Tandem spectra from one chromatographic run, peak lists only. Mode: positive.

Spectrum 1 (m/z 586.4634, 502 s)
strong (>30%): 284.2941 586.4637
medium (5-30%): 115.0396 182.0070 219.0940 245.1344 275.3250 279.1161 290.1869 293.1748 317.2283 319.2095 414.1577 419.3399 465.0478 512.4048 517.3999 521.3689 527.4079 569.4191 583.9008 584.4421

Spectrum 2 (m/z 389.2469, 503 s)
strong (>30%): 389.2455
medium (5-30%): 109.0985 140.1063 154.0566 179.0522 204.0967 206.1005 207.1018 213.1488 214.1147 220.0971 232.9104 237.1762 247.1614 289.1407 289.7400 296.3327 301.1660 302.1063 331.2166 332.1726 387.2318

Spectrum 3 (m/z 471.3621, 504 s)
strong (>30%): 471.3651
medium (5-30%): 155.1055 157.0899 159.0241 162.0350 164.0733 165.1279 185.9158 222.1122 222.9970 259.1111 260.1021 261.1389 295.2128 297.0830 300.1509 307.1602 360.8346 375.2404 383.2910 414.1293 416.2544

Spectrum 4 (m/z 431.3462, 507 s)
strong (>30%): 345.3162 431.3422
medium (5-30%): 87.0350 107.0830 124.0383 165.0487 174.1116 175.1110 176.0763 179.1079 193.1134 207.0614 230.1239 275.2722 312.9218 313.1295 313.2050 334.1921 373.2114 374.3042 429.2497 429.2864

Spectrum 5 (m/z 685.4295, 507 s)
strong (>30%): 685.4369
medium (5-30%): 143.1093 151.0303 175.1305 179.0573 181.0872 221.1085 250.1804 259.0888 297.0693 301.2174 353.1445 359.2825 361.1978 387.2407 406.2488 461.2870 468.6990 568.5029 585.4505 615.3288 618.4084

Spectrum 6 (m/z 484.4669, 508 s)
strong (>30%): 200.1969 228.2296 283.2586 311.2910 482.5315 484.4693
medium (5-30%): 102.0904 111.1242 120.8493 125.1290 137.0556 137.1266 152.0471 167.0852 211.8719 288.1562 302.2235 331.2405 349.2169 352.2325 407.3005 468.2424

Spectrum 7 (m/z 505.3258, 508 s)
strong (>30%): 107.0809 155.1080 187.0438 193.0775 248.1602 291.1812 301.2142 308.2636 321.1612 331.2224 347.7345 371.0000 375.3485 392.2348 428.2622 443.3478 445.3506 502.3820 503.2941 503.3322 503.3695 505.3322

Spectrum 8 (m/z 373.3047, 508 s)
strong (>30%): 107.0416 123.0382 135.0473 136.0878 145.1017 151.1466 157.0997 187.1170 200.8506 205.1096 231.0696 235.0988 263.1117 268.9844 280.2175 295.1852 317.1970 358.9953 370.4170 371.1643 371.2448 371.2755

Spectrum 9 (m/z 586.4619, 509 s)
strong (>30%): 95.0857 99.0802 130.1500 151.1430 155.1029 181.0789 225.1120 252.1673 253.2399 284.2908 319.0509 333.2608 374.2036 375.1860 395.2199 421.2596 432.8665 453.3230 471.1707 521.2955 550.3270 586.4619

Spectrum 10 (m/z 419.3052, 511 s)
strong (>30%): 175.0660 184.0721 190.0525 203.0908 203.1844 208.1308 213.1250 235.1233 272.1667 314.1337 321.0252 329.1822 343.1765 357.2138 359.2065 359.2707 361.1519 363.2374 375.2179 401.2970 404.2209 417.2901

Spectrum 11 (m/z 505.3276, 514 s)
strong (>30%): 98.0965 117.0920 129.0514 155.0639 189.0477 201.1591 215.0860 228.2235 236.1723 239.1025 279.1617 333.1788 333.2842 363.3166 375.3228 401.2192 406.3625 445.3384 502.4119 503.2801 503.3676 503.4132

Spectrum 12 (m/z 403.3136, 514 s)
strong (>30%): 137.0956 177.0813 180.1248 203.1076 206.1038 208.9077 215.1181 223.2476 233.0658 251.1249 272.1285 275.1609 287.1850 293.1384 296.2818 317.1727 330.9121 343.1486 344.0820 345.1609 387.2224 401.3008

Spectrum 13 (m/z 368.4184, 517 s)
strong (>30%): 368.4212
medium (5-30%): 111.0738 117.0721 121.0588 130.0658 137.0960 137.1323 153.0475 162.0932 170.0957 188.0630 193.0773 201.7656 211.2001 231.2301 238.2497 247.1389 254.1466 268.2567 292.2007 301.1964 324.3181

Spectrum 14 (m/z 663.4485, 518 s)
strong (>30%): 219.2028 221.1076 239.1353 253.2970 264.2333 267.1108 303.1443 305.1645 322.1425 366.2383 377.2052 495.2654 496.2735 513.3329 552.3337 560.1384 601.1962 628.9203 631.3685 660.9446 661.4804 663.4454

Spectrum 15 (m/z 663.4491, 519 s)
strong (>30%): 125.0931 151.0690 165.1710 202.0622 234.2022 249.1168 267.2795 293.1707 305.1674 306.1278 326.8170 337.1595 344.2129 371.1906 421.3202 433.2221 551.3223 601.4000 607.3899 608.3818 608.4344 660.4051

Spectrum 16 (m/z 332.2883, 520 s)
strong (>30%): 97.0639 97.0992 109.0796 114.0851 124.1201 129.0192 131.0049 141.9733 173.0756 173.1253 193.0966 195.2488 201.0707 203.1107 227.1413 239.1752 240.2676 259.1461 275.0903 275.1662 299.2238 327.0695

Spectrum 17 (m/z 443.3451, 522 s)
strong (>30%): 443.3479
medium (5-30%): 115.0420 165.1642 167.1062 172.9348 173.0160 177.0818 222.0654 233.1203 290.9680 300.2069 315.2612 339.1707 339.2256 341.2559 343.2110 353.1379 359.2947 385.2976 401.2986 428.2839 441.3257

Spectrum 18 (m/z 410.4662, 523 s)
strong (>30%): 109.1049 410.4706
medium (5-30%): 117.0639 121.0970 153.0554 155.0589 163.1522 188.2166 189.7954 191.1771 198.1077 219.0180 219.0975 236.0988 249.1778 251.0854 264.2601 295.1487 296.1514 337.1649 345.2457 408.2501

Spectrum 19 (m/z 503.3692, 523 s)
strong (>30%): 123.1185 162.9438 193.0779 233.0322 277.1042 361.2678 387.1751 387.3044 444.3686 445.3614 470.2786 470.3131 501.3507 501.3897 503.3727
medium (5-30%): 104.8929 166.0607 236.1018 296.1548 348.2923 441.2734 501.3008

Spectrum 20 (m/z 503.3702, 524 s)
strong (>30%): 127.0358 137.0583 161.0895 183.0644 203.1116 205.0393 215.1181 226.9564 239.1302 252.1780 291.1211 291.2332 359.2988 363.2028 390.3345 501.3780 501.3885
medium (5-30%): 139.1095 158.9670 165.1285 323.8896 405.3000

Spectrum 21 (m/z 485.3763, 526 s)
strong (>30%): 278.1368 383.3272 485.3810
medium (5-30%): 118.9774 133.1004 155.0118 161.1247 200.2172 214.0771 215.0625 225.1099 244.1389 261.1439 263.1644 310.9014 312.3173 353.1865 357.1400 427.2794 430.3294 438.4349 455.3229

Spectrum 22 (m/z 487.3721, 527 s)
strong (>30%): 431.3425 485.2999 485.3792 487.3747
medium (5-30%): 111.0908 178.0947 209.0742 223.1401 240.9151 263.0414 275.1669 297.2825 311.2836 317.2039 341.2260 390.0546 391.1403 401.3260 417.3116 430.3578 456.2402 485.4620

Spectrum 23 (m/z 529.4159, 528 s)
strong (>30%): 119.0837 127.0288 133.0865 139.0787 151.1137 171.0995 301.1833 305.1965 305.2208 357.1508 387.3157 389.2296 419.2532 429.7881 444.3890 445.3587 469.3936 471.2324 514.3883 515.2751 527.2853 529.4119

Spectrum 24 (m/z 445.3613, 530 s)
strong (>30%): 445.3603
medium (5-30%): 109.1023 165.0509 165.1276 203.1729 216.7782 256.0887 285.1431 292.2242 293.1811 303.2236 307.1523 311.1456 313.1394 317.1851 321.2069 331.2724 345.1258 389.2950 399.3039 443.2176 443.3458

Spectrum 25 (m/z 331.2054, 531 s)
strong (>30%): 207.1148 331.2061
medium (5-30%): 147.1196 151.0002 153.0198 189.0434 189.0735 211.0865 219.1990 233.0791 273.1468 277.1033 327.3779 328.3113 328.9391

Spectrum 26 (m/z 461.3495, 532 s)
strong (>30%): 132.0018 149.0840 163.0737 165.0811 231.0870 243.0716 249.1005 249.1319 249.1822 261.1001 270.9882 279.1466 291.2277 323.2317 403.3148 404.3075 443.3425 447.2565 459.2361 459.2823 459.3394 459.3706

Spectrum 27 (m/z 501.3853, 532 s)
strong (>30%): 158.9631 161.0300 221.1200 229.1366 247.1943 272.9905 499.3768 499.4602 501.3821
medium (5-30%): 180.0753 203.0787 206.0221 227.1164 235.1305 271.1193 277.1033 307.1379 369.1794 419.2058 443.3599 499.3120 499.7761

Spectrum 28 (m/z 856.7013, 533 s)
strong (>30%): 184.0698
medium (5-30%): 92.0478 157.0821 207.9957 242.9234 310.2055 324.3035 343.2500 362.9254 377.1429 401.3127 433.1727 433.3219 459.3602 519.3521 546.4069 557.7756 745.4460 852.6756 853.4615 853.5985 854.5918

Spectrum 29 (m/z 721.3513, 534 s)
strong (>30%): 184.0683 685.4498 721.3516
medium (5-30%): 137.0275 147.0575 193.0828 233.1742 243.9391 256.9561 276.7335 325.1646 335.2150 363.2885 387.2561 393.1890 424.2922 448.2902 504.7784 517.4131 589.4588 656.3055 705.3588

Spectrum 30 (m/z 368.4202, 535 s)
strong (>30%): 368.4195
medium (5-30%): 109.1005 110.0965 121.1011 123.0473 126.0190 127.1095 151.1454 163.1468 165.0566 169.0825 173.0130 179.1107 188.9706 197.1393 221.1198 233.1533 263.1155 268.1924 269.7821 297.0112 352.3534

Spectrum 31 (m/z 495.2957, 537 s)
strong (>30%): 495.2953
medium (5-30%): 109.0986 115.0783 125.0959 129.0943 135.1125 137.0559 151.1499 162.9920 219.1387 220.9426 226.9471 242.2455 295.0392 321.2439 359.2267 360.4046 369.4536 492.2898 492.3500 493.2985 493.3462

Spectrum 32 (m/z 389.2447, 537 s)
strong (>30%): 123.0762 135.0385 149.0221 184.9757 191.1028 199.1455 223.0897 239.1145 253.1616 263.1546 273.0944 279.1899 289.1375 291.1785 302.1480 309.1700 331.1794 332.2636 333.1964 373.2199 387.2353 387.2886

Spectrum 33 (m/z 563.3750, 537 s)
strong (>30%): 140.1418 226.9510 560.4216 561.3372 563.3812
medium (5-30%): 98.0984 107.0853 109.0633 111.0049 177.1267 183.0857 252.9843 270.9770 277.1815 303.1858 347.2247 369.7482 422.3075 501.4184 547.5217 560.4657 561.4370

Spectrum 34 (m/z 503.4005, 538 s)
strong (>30%): 415.3917 441.4026 445.3571 485.3906 486.3872 501.3968 503.4064
medium (5-30%): 195.1075 228.9513 271.1407 319.2243 333.2328 354.2156 363.2780 368.2035 375.3279 392.2986 416.3486 421.1669 439.3769 443.3672 480.2361

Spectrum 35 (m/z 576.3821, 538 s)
strong (>30%): 96.0531 111.1202 164.0762 193.0750 319.1496 405.2512 573.4204 576.3899
medium (5-30%): 133.0842 144.0754 166.0887 212.9630 223.0926 226.9800 279.0966 314.2510 365.1644 369.8820 437.2018 461.2232 491.3495 527.0113

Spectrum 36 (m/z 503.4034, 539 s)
strong (>30%): 415.3924 485.3985 501.3938 503.4053
medium (5-30%): 121.1081 137.0957 155.1012 163.1244 169.0882 175.1090 220.1153 235.1287 251.1203 253.1353 273.1507 373.1974 419.3194 456.0712 486.3974 500.2520 501.2997 501.3350

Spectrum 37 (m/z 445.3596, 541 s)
strong (>30%): 445.3657
medium (5-30%): 123.1185 126.1269 128.9522 147.0704 157.1382 175.9531 193.0840 195.1026 202.9759 248.0957 249.1093 259.1382 270.0383 287.1113 323.2350 327.1904 371.2895 387.2624 389.2323 399.2410 443.3388

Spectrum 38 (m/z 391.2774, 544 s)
strong (>30%): 149.0197 277.1275 389.2468
medium (5-30%): 91.0500 124.0824 125.0176 151.0228 167.0309 192.1684 205.0840 207.0640 216.0757 231.0991 235.1324 237.1449 265.1438 274.1437 293.1336 319.1931 333.2000 344.2835 369.1654

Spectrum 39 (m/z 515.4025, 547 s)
strong (>30%): 226.9526 256.2571 471.3933 512.4880 515.4067
medium (5-30%): 113.0607 115.0417 123.0427 154.0563 213.0497 249.1394 250.2527 258.2820 288.1258 411.3232 446.9977 457.2754 457.3923 463.1569 512.3344 513.3870 513.5002

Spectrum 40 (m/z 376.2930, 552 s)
strong (>30%): 95.0839 177.0548 179.0600 193.0830 202.8840 206.1116 234.2211 249.1425 264.1268 265.1320 275.1624 313.3303 317.2110 319.1490 319.1750 358.2156 359.2598 361.1977 373.1152 373.1953 374.2156 374.3658

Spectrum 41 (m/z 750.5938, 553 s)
strong (>30%): 413.2649
medium (5-30%): 117.0894 157.0974 162.1389 175.1294 184.0719 226.9471 275.1203 277.1411 277.2173 297.1722 395.3154 414.2704 415.3497 416.3641 438.4952 481.1865 510.3255 532.8245 555.2881 621.3965 702.2017

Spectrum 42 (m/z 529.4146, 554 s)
strong (>30%): 193.0810 527.3958 529.4217
medium (5-30%): 118.1360 123.0734 137.0879 185.1184 205.1950 207.0926 211.0871 234.1170 235.0865 253.1054 262.1020 317.2029 338.1069 349.2646 372.2730 457.3616 469.3920 487.3174 503.3836

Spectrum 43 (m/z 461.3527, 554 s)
strong (>30%): 133.0791 216.2628 231.1360 235.1536 239.0765 313.2063 314.0132 329.2253 347.1886 365.2829 371.2292 394.2964 399.2738 399.3017 400.3524 405.2256 427.2610 459.2245 459.3081 459.3752 459.4198 461.3552

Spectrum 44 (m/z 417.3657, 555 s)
strong (>30%): 279.1983 371.2364 415.2094 417.3649
medium (5-30%): 123.0512 155.0784 175.0735 177.1257 193.0685 213.1100 221.1041 227.0598 237.0678 249.1830 264.1550 273.1849 325.1997 333.1802 361.1511 399.1500 399.2794 415.3617

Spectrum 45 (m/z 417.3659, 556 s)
strong (>30%): 95.0857 116.0514 136.0854 137.0530 221.0779 235.1451 245.1123 263.1246 264.1652 273.1592 289.1432 293.1267 297.3262 329.1966 358.1586 359.2433 373.1993 373.3070 401.2890 415.2692 415.3326 417.3697

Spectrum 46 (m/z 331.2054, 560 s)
strong (>30%): 71.0690 113.0542 205.1125 231.0969 329.1871 331.2055
medium (5-30%): 112.0892 123.1155 143.0781 147.1081 158.0941 195.0347 229.1856 231.1241 275.1200

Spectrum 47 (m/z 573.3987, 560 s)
strong (>30%): 235.1259 266.1341 460.2607 461.2607 571.4323 573.4054
medium (5-30%): 203.1248 233.9102 237.1102 237.1404 237.1940 238.1258 265.2177 267.1414 375.2979 400.2497 462.2787 478.9489 512.3675 513.4171 571.3519 571.4594

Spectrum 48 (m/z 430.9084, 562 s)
strong (>30%): 90.9795 101.0593 123.1200 151.1501 152.1526 158.9612 203.1023 221.1522 226.9504 239.0800 248.9101 255.2395 279.1559 293.0316 294.1639 305.1334 315.2850 330.2342 358.2758 429.2680 429.3189 429.3432

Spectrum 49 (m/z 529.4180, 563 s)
strong (>30%): 527.4026 527.4316 529.4162
medium (5-30%): 111.0445 192.1514 193.0835 221.1522 238.1915 263.1637 273.1759 359.1956 377.2286 387.2523 388.2831 392.1992 405.2303 409.1140 431.3160 473.3901 475.2149 485.3869 509.2873

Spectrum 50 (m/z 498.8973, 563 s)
strong (>30%): 158.9607 158.9847 226.9481 265.2502 333.2755 360.3226 369.2306 376.3282 401.3769 461.4276 485.3822 496.3196 496.4907 496.5426 496.8323 497.2450
medium (5-30%): 179.1743 227.9539 251.1854 253.2083 277.1674 295.1545

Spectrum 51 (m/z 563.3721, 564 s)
strong (>30%): 226.9485 563.3747
medium (5-30%): 96.9228 137.1323 148.1262 157.1222 264.2301 288.9031 289.1400 294.9469 325.1143 389.2522 450.8179 462.3130 494.2935 503.3708 560.3823 560.4096 560.4404 561.3746 561.4613 561.8495

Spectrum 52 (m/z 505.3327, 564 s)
strong (>30%): 181.0762 181.1593 277.1091 324.1530 445.3577 487.4409 502.3656 502.3955 503.3234 503.4076 505.3337
medium (5-30%): 121.0593 225.1151 229.0832 258.8900 263.1215 293.1609 353.2451 378.1799 469.2761 486.3828 491.3905

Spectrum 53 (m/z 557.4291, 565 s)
strong (>30%): 115.0737 554.8614 555.3875 555.4467 557.4354
medium (5-30%): 125.0198 125.0912 128.0806 216.9155 220.9362 220.9628 237.1636 297.1894 357.1992 359.2938 404.2414 409.1503 416.8963 447.2039 500.2279 554.3639 554.8915

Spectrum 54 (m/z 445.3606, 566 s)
strong (>30%): 123.0379 137.1278 188.1560 195.0988 204.0935 207.1273 215.0619 219.0969 227.1775 237.1497 292.2146 293.1646 297.1722 308.1412 343.1400 349.2281 354.6871 383.2560 399.3224 443.2938 443.3366 445.3666

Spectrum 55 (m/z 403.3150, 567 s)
strong (>30%): 108.0306 149.0219 177.1055 191.0945 207.0905 209.1521 231.0795 235.1180 245.0851 264.1597 277.1285 315.1692 318.2473 331.1958 341.3734 345.1629 347.1936 347.2863 361.2137 385.1982 401.3032 403.3166

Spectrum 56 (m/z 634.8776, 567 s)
strong (>30%): 151.1456 190.1382 226.9509 259.1022 273.2029 279.1085 283.1681 295.1311 295.1691 362.9260 382.1627 395.2253 500.3804 512.3519 565.4993 599.5302 631.4393 631.4728 631.5251 632.4504 632.4956 633.3621

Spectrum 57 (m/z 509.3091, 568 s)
strong (>30%): 123.0804 506.3351 507.3252 509.3149
medium (5-30%): 111.0404 121.0990 123.1224 138.1390 165.1741 177.1344 235.2398 251.1985 259.2845 273.1203 278.2890 282.3210 299.1659 345.0011 412.4506 422.2251 443.3195 506.8698

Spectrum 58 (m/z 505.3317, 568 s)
strong (>30%): 503.3550 503.3940 505.3333
medium (5-30%): 193.1578 221.1110 223.1667 235.1635 238.1058 293.2058 305.1998 307.1780 333.2906 417.3528 443.2808 445.3669 445.3963 447.2759 447.3054 448.3921 503.3294 503.4062 503.4212

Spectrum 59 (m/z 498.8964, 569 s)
strong (>30%): 158.9614 213.1458 226.9497 478.4861 496.5341 496.8276 497.2014 497.2365
medium (5-30%): 136.1206 155.1054 163.0756 167.1650 211.1947 254.3089 350.6842 373.2194 435.2725 435.4661 457.4055 495.4847 496.3342 497.3168

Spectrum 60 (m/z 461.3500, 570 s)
strong (>30%): 166.0911 179.0788 195.1045 235.1299 249.1427 272.1574 279.1163 287.1505 289.2183 291.1203 291.1610 319.1493 345.1748 347.1597 391.2266 400.3495 401.2686 401.2797 457.7205 459.2994 459.3372 461.3541

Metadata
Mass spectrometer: maXis
Setting: coral reef ARMS plate
Study: Indonesian Coral Reef ARMS
